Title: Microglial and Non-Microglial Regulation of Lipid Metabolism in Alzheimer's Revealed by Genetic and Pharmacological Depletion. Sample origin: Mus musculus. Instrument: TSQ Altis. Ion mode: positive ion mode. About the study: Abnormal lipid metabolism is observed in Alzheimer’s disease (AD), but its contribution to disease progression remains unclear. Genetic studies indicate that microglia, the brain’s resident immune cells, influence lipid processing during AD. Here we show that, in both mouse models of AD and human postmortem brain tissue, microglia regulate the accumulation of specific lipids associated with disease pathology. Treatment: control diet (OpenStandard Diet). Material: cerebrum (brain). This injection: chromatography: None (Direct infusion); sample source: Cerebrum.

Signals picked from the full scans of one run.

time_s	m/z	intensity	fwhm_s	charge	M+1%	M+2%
79	975.8	2.2e5	18	-	-	-
79	951.1	2.1e5	29	-	-	-
79	605.8	1.1e5	9	-	-	-
80	827.3	4.2e5	14	-	-	-
80	884.6	3.2e5	23	-	-	-
80	881.5	2.4e5	18	-	-	-
80	949.6	2.3e5	28	-	-	-
80	645.8	2.2e5	6	-	-	-
80	904.8	2.2e5	10	-	-	-
80	970.9	1.9e5	13	-	-	-
80	604.1	1.7e5	10	-	-	-
80	605.0	1.6e5	10	-	-	-
81	957.2	2.0e5	22	-	-	-
81	867.0	1.9e5	14	-	-	-
81	614.2	1.8e5	38	-	-	-
81	609.1	1.7e5	19	-	-	-
81	657.2	1.7e5	10	-	-	-
81	611.6	1.6e5	5	-	-	-
82	864.2	3.6e5	4	-	-	-
82	877.6	2.9e5	91	-	-	-
82	947.5	2.3e5	44	-	-	-
82	989.9	2.2e5	33	-	-	-
82	863.0	2.1e5	7	-	-	-
82	647.0	1.9e5	9	-	-	-
82	994.0	1.9e5	32	-	-	-
82	902.0	1.5e5	6	-	-	-
83	878.3	2.9e5	14	-	-	-
83	916.9	2.9e5	16	-	-	-
83	957.9	2.8e5	18	-	-	-
83	941.5	2.7e5	33	-	-	-
83	969.5	2.5e5	12	-	-	-
83	981.2	2.5e5	12	-	-	-
83	884.1	2.4e5	18	-	-	-
83	978.0	2.2e5	29	-	-	-
83	979.9	2.1e5	7	-	-	-
83	976.2	1.7e5	5	-	-	-
83	716.5	3.6e5	32	-	-	-
83	691.1	3.5e5	12	-	-	-
83	688.8	3.0e5	19	-	-	-
83	955.7	2.8e5	36	-	-	-
83	647.6	2.8e5	37	-	-	-
83	971.7	2.7e5	12	-	-	-
83	934.1	2.4e5	11	-	-	-
83	935.4	2.4e5	32	-	-	-
83	658.4	1.8e5	22	-	-	-
83	643.8	1.8e5	11	-	-	-
83	600.8	1.3e5	8	-	-	-
83	640.2	1.3e5	18	-	-	-
84	958.5	2.5e5	10	1	96	-
84	903.9	2.5e5	22	-	-	-
84	906.0	2.4e5	6	-	-	-
84	927.4	2.1e5	8	-	-	-
84	984.9	2.1e5	28	-	-	-
84	960.0	2.0e5	37	-	-	-
84	715.2	2.0e5	11	-	-	-
85	629.7	3.1e5	6	-	-	-
85	668.7	2.3e5	6	-	-	-
85	651.1	2.2e5	6	-	-	-
85	618.6	2.0e5	41	-	-	-
85	988.6	2.0e5	18	-	-	-
85	893.9	1.8e5	6	-	-	-
85	616.1	1.6e5	9	-	-	-
86	896.1	3.9e5	6	-	-	-
86	916.6	2.8e5	30	-	-	-
86	942.7	2.7e5	18	-	-	-
86	986.3	2.6e5	19	-	-	-
86	954.6	2.1e5	14	-	-	-
86	940.9	2.0e5	14	-	-	-
86	702.7	2.0e5	5	-	-	-
86	643.0	1.6e5	5	-	-	-
86	633.9	1.6e5	11	-	-	-
86	910.9	1.5e5	6	-	-	-
87	777.4	6.6e5	6	-	-	-
87	871.6	3.5e5	38	-	-	-
87	984.3	2.4e5	30	-	-	-
87	993.2	2.2e5	16	-	-	-
87	613.5	2.2e5	38	-	-	-
87	954.2	2.2e5	15	-	-	-
87	857.9	2.0e5	9	-	-	-
87	936.1	2.0e5	10	-	-	-
87	999.0	1.9e5	14	-	-	-
87	660.8	1.6e5	8	-	-	-
87	649.0	1.6e5	5	-	-	-
87	655.1	1.6e5	5	-	-	-
87	889.9	1.7e5	6	-	-	-
87	650.6	1.6e5	23	-	-	-
88	911.4	2.2e5	11	-	-	-
88	995.7	2.2e5	30	-	-	-
88	966.8	2.1e5	15	-	-	-
88	663.6	1.9e5	27	-	-	-
89	720.9	2.9e5	32	-	-	-
89	893.5	2.7e5	11	-	-	-
89	887.9	2.6e5	7	-	-	-
89	968.5	2.5e5	26	-	-	-
89	873.3	2.4e5	30	-	-	-
89	923.0	2.4e5	25	-	-	-
89	907.8	2.1e5	12	-	-	-
89	998.1	2.0e5	4	-	-	-
90	886.2	2.9e5	14	-	-	-
90	943.9	2.6e5	13	-	-	-
